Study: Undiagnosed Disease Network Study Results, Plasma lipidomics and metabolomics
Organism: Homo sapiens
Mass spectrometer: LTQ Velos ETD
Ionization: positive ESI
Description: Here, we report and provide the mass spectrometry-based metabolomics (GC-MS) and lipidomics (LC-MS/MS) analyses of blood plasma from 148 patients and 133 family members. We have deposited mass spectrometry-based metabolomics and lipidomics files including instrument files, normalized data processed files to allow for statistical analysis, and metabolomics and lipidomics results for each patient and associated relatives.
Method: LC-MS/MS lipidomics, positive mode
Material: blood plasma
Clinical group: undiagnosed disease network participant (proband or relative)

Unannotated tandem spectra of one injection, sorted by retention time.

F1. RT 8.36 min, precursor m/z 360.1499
big peaks (> 50 %):
343.249
mid-size peaks (15–50 %):
283.129, 300.811, 311.149, 345.114
small peaks (≤ 15 %):
88.107, 207.957, 223.202, 231.989, 278.114, 304.114, 312.192, 344.048, 347.897

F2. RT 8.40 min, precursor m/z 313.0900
big peaks (> 50 %):
225.007, 281.257
mid-size peaks (15–50 %):
206.984, 208.959, 222.973, 227.054, 239.117, 243.025, 257.215, 267.247, 271.179, 295.210, 299.154
small peaks (≤ 15 %):
89.061, 90.093, 95.118, 133.120, 143.102, 171.071, 174.980, 203.176, 213.169, 215.176, 226.111, 237.131, 242.005, 253.260, 272.255

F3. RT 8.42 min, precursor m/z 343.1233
big peaks (> 50 %):
262.888, 282.243
mid-size peaks (15–50 %):
255.119
small peaks (≤ 15 %):
97.133, 112.083, 153.039, 171.896, 228.157, 240.231, 241.034, 299.152, 326.986

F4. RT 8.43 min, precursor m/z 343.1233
big peaks (> 50 %):
282.247, 325.295
mid-size peaks (15–50 %):
233.182, 240.286, 243.175, 255.098, 283.040, 301.243, 326.957, 328.012
small peaks (≤ 15 %):
106.991, 110.030, 151.005, 157.196, 159.184, 189.106, 201.210, 211.054, 215.226, 245.257, 251.147, 258.102, 261.325, 269.063, 279.334, 285.131, 311.212, 326.336

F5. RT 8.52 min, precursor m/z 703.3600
big peaks (> 50 %):
401.209, 402.212
mid-size peaks (15–50 %):
189.031, 241.063, 245.094, 246.097, 403.214
small peaks (≤ 15 %):
101.059, 190.035, 242.066, 243.068, 247.099, 301.157, 302.160, 372.202, 703.366

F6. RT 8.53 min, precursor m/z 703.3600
big peaks (> 50 %):
401.228, 402.133
mid-size peaks (15–50 %):
403.092
small peaks (≤ 15 %):
188.972, 241.025, 245.019, 246.024, 372.128, 646.217, 647.215

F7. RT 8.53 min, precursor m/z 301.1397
big peaks (> 50 %):
301.143
small peaks (≤ 15 %):
240.232, 245.078

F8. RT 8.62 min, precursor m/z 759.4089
big peaks (> 50 %):
401.208
mid-size peaks (15–50 %):
245.093
small peaks (≤ 15 %):
189.031, 241.062, 301.157, 371.199, 701.360

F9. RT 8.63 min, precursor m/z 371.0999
big peaks (> 50 %):
266.999, 285.009, 355.070
small peaks (≤ 15 %):
149.045, 241.062, 268.976, 281.051, 299.061, 339.039

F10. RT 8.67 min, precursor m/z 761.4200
big peaks (> 50 %):
401.209, 402.212, 403.214
mid-size peaks (15–50 %):
184.073, 241.063, 242.067, 245.093
small peaks (≤ 15 %):
102.018, 164.919, 174.070, 189.032, 246.095, 280.277, 341.715, 361.233, 521.211, 597.018, 633.511, 663.447, 703.367

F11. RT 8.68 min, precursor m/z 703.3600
big peaks (> 50 %):
401.208, 402.211, 403.214
mid-size peaks (15–50 %):
189.031, 241.062, 242.066, 245.093, 246.097
small peaks (≤ 15 %):
101.060, 190.034, 191.035, 243.068, 247.098, 301.156, 302.160, 372.202, 609.382, 703.368

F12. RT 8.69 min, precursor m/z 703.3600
big peaks (> 50 %):
401.179, 402.144, 403.129
small peaks (≤ 15 %):
188.951, 241.064, 245.023, 246.020, 372.115, 646.263, 647.221

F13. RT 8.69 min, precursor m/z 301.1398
big peaks (> 50 %):
301.143
small peaks (≤ 15 %):
240.232, 245.078

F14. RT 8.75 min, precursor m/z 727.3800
big peaks (> 50 %):
184.073, 669.329
mid-size peaks (15–50 %):
371.163, 613.265
small peaks (≤ 15 %):
151.913, 240.274, 275.339, 287.947, 387.459, 425.213, 551.310, 657.449, 666.730

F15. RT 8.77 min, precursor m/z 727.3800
big peaks (> 50 %):
669.258
small peaks (≤ 15 %):
184.069, 225.226, 451.376, 481.378, 525.259, 607.358, 609.547, 629.356, 642.312, 651.517, 653.443, 656.593, 667.434, 669.961, 680.103, 681.441, 708.468, 709.498, 710.473

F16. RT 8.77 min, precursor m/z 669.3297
big peaks (> 50 %):
369.183, 613.269
mid-size peaks (15–50 %):
181.026, 313.120, 557.207, 614.274, 669.332
small peaks (≤ 15 %):
189.031, 227.047, 245.094, 257.058, 283.110, 314.124, 339.172, 353.188, 370.186, 383.198, 501.145, 558.210

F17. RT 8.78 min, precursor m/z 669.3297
big peaks (> 50 %):
613.230
mid-size peaks (15–50 %):
369.168
small peaks (≤ 15 %):
557.178, 614.067

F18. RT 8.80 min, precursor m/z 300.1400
big peaks (> 50 %):
282.214, 283.237
small peaks (≤ 15 %):
89.029, 114.125, 162.113, 178.892, 189.031, 199.087, 200.193, 217.248, 228.010, 236.053, 238.127, 240.257, 252.294, 256.304, 262.964, 265.275, 280.321

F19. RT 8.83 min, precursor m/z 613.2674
big peaks (> 50 %):
313.120, 557.206
mid-size peaks (15–50 %):
369.183, 613.269
small peaks (≤ 15 %):
181.026, 189.031, 227.047, 239.047, 245.094, 257.057, 283.109, 297.125, 327.136, 501.144

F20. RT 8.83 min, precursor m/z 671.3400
big peaks (> 50 %):
369.182, 370.186, 614.272, 615.275, 671.338
mid-size peaks (15–50 %):
181.026, 313.120, 314.123, 371.188, 558.210, 559.212
small peaks (≤ 15 %):
182.029, 183.030, 189.031, 227.047, 245.093, 246.097, 283.109, 284.113, 285.115, 315.125, 340.175, 354.191, 384.201, 502.147, 557.206, 613.267

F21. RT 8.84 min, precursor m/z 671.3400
big peaks (> 50 %):
614.333, 615.193
small peaks (≤ 15 %):
369.159, 370.145, 371.160, 558.170, 559.160, 613.360

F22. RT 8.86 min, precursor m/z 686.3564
big peaks (> 50 %):
668.554, 669.520
mid-size peaks (15–50 %):
628.155
small peaks (≤ 15 %):
243.140, 264.254, 266.146, 355.252, 367.307, 429.180, 431.229, 459.356, 523.406, 533.917, 570.405, 571.470, 580.515, 582.372, 589.175, 592.219, 601.104, 612.303, 626.444, 632.478, 641.027, 642.347, 656.285, 670.991, 674.942

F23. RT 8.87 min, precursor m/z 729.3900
big peaks (> 50 %):
670.339
mid-size peaks (15–50 %):
669.299, 671.396
small peaks (≤ 15 %):
198.036, 283.180, 371.185, 416.289, 425.070, 437.253, 447.449, 547.361, 585.564, 593.328, 599.502, 614.372, 631.370, 635.269, 639.553, 643.284, 644.506, 651.386, 655.415, 685.522, 691.287, 708.726, 710.458, 711.512, 712.380

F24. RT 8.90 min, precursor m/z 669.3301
big peaks (> 50 %):
369.182, 557.206, 613.268
mid-size peaks (15–50 %):
181.026, 313.120, 669.331
small peaks (≤ 15 %):
189.031, 227.047, 245.094, 283.109, 339.172, 353.188, 383.198, 501.144

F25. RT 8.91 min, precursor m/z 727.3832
big peaks (> 50 %):
669.296
small peaks (≤ 15 %):
238.137, 467.258, 526.291, 607.169, 613.314, 627.556, 642.227, 668.352, 669.984, 691.438

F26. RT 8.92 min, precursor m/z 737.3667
big peaks (> 50 %):
369.182, 613.268, 669.331
mid-size peaks (15–50 %):
557.205
small peaks (≤ 15 %):
95.952, 128.953, 137.056, 181.027, 184.074, 313.120, 353.212, 357.146, 485.403, 730.876

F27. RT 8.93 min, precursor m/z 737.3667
big peaks (> 50 %):
669.202
small peaks (≤ 15 %):
613.161, 639.359, 669.846, 679.320, 719.389

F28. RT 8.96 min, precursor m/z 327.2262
big peaks (> 50 %):
267.236, 309.102
mid-size peaks (15–50 %):
133.069, 137.107, 197.132, 221.120, 223.281, 225.247, 239.127, 250.997, 253.194, 285.211
small peaks (≤ 15 %):
127.115, 153.127, 160.900, 173.222, 175.164, 177.048, 181.198, 183.129, 195.021, 209.062, 235.160, 271.341, 281.160, 291.255, 299.304, 324.043

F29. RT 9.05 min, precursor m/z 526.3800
big peaks (> 50 %):
184.073
mid-size peaks (15–50 %):
104.107, 185.077, 186.077, 526.376
small peaks (≤ 15 %):
105.110, 106.111, 508.366

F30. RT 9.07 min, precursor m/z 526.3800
big peaks (> 50 %):
508.350
mid-size peaks (15–50 %):
184.028, 507.373
small peaks (≤ 15 %):
185.016, 186.045, 506.336

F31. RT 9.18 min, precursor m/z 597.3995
big peaks (> 50 %):
219.174

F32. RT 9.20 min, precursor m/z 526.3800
big peaks (> 50 %):
184.073
mid-size peaks (15–50 %):
104.107, 185.077, 186.077, 526.376
small peaks (≤ 15 %):
105.110, 343.310, 508.366

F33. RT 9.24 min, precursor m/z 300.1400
big peaks (> 50 %):
282.141, 283.192
mid-size peaks (15–50 %):
223.113, 227.249, 240.140
small peaks (≤ 15 %):
98.133, 110.034, 111.076, 113.047, 114.019, 139.034, 168.186, 170.085, 180.204, 186.176, 191.204, 207.010, 210.239, 225.159, 240.984, 241.866, 245.174, 253.936, 259.092, 264.269, 269.106, 271.101, 272.202

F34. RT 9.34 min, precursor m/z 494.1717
big peaks (> 50 %):
476.218
mid-size peaks (15–50 %):
477.178
small peaks (≤ 15 %):
215.839, 254.110, 279.185, 281.286, 292.064, 300.033, 317.180, 326.099, 327.306, 340.328, 350.177, 353.127, 355.411, 367.331, 376.172, 403.181, 408.869, 433.821, 436.137, 437.197, 439.214, 441.372, 445.120, 448.117, 458.479, 478.033

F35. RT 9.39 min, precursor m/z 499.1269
big peaks (> 50 %):
482.227
small peaks (≤ 15 %):
309.070, 338.968, 369.214, 464.319, 465.405, 467.277, 480.507, 481.331, 490.843

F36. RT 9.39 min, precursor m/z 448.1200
big peaks (> 50 %):
344.015, 362.027
mid-size peaks (15–50 %):
149.045, 342.018, 343.015, 361.026
small peaks (≤ 15 %):
111.151, 130.160, 147.066, 150.044, 151.042, 226.047, 227.040, 326.980, 327.984, 341.006, 359.192, 360.030, 405.874

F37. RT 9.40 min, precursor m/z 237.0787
big peaks (> 50 %):
219.179
mid-size peaks (15–50 %):
104.043, 123.098, 127.043, 172.041, 179.117, 191.209, 194.977, 201.104
small peaks (≤ 15 %):
97.105, 105.143, 112.993, 121.987, 137.004, 149.029, 159.104, 160.989, 163.131, 165.057, 171.151, 175.019, 177.106, 181.097, 193.233, 195.831, 202.118, 204.215, 218.223

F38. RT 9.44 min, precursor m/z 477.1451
big peaks (> 50 %):
459.374
mid-size peaks (15–50 %):
403.132, 417.395, 441.408, 458.687, 460.274
small peaks (≤ 15 %):
165.042, 211.116, 253.025, 255.098, 271.273, 283.348, 285.281, 314.237, 340.937, 357.158, 358.178, 416.498, 418.125, 419.180, 421.301, 430.363, 431.235, 433.225, 435.373, 443.727, 445.311, 468.854

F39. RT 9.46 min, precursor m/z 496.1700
big peaks (> 50 %):
478.291, 479.404
mid-size peaks (15–50 %):
183.975
small peaks (≤ 15 %):
104.079, 171.091, 258.032, 283.080, 289.266, 337.113, 398.844, 435.850, 436.713, 438.252, 440.293, 447.103, 452.044, 453.342, 459.457, 464.329, 465.973, 477.403, 487.578

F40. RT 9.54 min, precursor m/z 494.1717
big peaks (> 50 %):
476.398, 477.391
mid-size peaks (15–50 %):
434.171, 475.386, 485.356
small peaks (≤ 15 %):
211.045, 243.175, 283.316, 309.292, 385.094, 387.287, 389.345, 395.103, 405.187, 409.053, 412.032, 420.183, 431.288, 435.435, 436.375, 450.382, 453.400, 458.432, 459.427, 460.349, 462.183, 465.013, 482.504

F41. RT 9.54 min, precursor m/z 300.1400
big peaks (> 50 %):
282.124, 283.294
mid-size peaks (15–50 %):
113.116, 174.867, 242.266, 259.062
small peaks (≤ 15 %):
121.020, 125.167, 137.032, 139.017, 148.856, 155.152, 164.861, 167.914, 176.094, 182.022, 191.220, 211.177, 230.278, 233.211, 237.779, 240.049, 241.155, 255.136, 265.201, 267.192, 272.296, 286.071

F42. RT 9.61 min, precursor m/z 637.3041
big peaks (> 50 %):
581.153
mid-size peaks (15–50 %):
393.012
small peaks (≤ 15 %):
306.968, 336.950, 363.075, 412.996, 449.127, 469.058, 525.104, 619.430

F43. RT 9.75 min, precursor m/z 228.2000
big peaks (> 50 %):
193.129, 211.161
mid-size peaks (15–50 %):
175.126
small peaks (≤ 15 %):
95.088, 109.064, 129.112, 151.085

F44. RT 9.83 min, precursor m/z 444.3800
big peaks (> 50 %):
359.192, 386.249, 426.409, 427.310, 429.004
mid-size peaks (15–50 %):
309.165, 340.982, 357.053, 360.018, 370.911, 373.418, 381.083, 384.156, 387.113, 392.212, 401.928, 406.275, 409.186, 412.333
small peaks (≤ 15 %):
156.186, 210.771, 302.161, 318.778, 385.003, 388.259, 408.279, 410.214, 423.904

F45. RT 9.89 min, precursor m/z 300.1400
big peaks (> 50 %):
283.114
mid-size peaks (15–50 %):
282.121
small peaks (≤ 15 %):
110.134, 122.082, 172.182, 204.996, 206.119, 213.167, 215.023, 219.265, 241.253, 244.182, 253.987, 264.231, 265.222, 268.280, 272.239, 283.818

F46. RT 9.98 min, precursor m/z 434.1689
big peaks (> 50 %):
385.096
mid-size peaks (15–50 %):
237.053, 416.955

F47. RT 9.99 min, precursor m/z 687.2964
big peaks (> 50 %):
387.149, 575.173, 631.235
mid-size peaks (15–50 %):
198.992, 331.086, 687.298
small peaks (≤ 15 %):
239.047, 519.110

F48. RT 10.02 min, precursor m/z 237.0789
big peaks (> 50 %):
218.865
mid-size peaks (15–50 %):
104.023, 142.023, 149.027, 179.110, 220.147
small peaks (≤ 15 %):
73.086, 109.082, 112.940, 122.024, 159.175, 201.102, 207.088

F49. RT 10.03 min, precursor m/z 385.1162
big peaks (> 50 %):
163.060
mid-size peaks (15–50 %):
181.071, 281.051, 299.062
small peaks (≤ 15 %):
147.065, 149.045, 237.079, 297.046, 385.117

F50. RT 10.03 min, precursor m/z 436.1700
big peaks (> 50 %):
237.079, 239.076
mid-size peaks (15–50 %):
238.080
small peaks (≤ 15 %):
163.061, 164.060, 165.057, 181.071, 283.049, 387.114

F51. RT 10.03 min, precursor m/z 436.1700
big peaks (> 50 %):
386.989
mid-size peaks (15–50 %):
419.000
small peaks (≤ 15 %):
237.002, 237.994, 238.999, 418.374
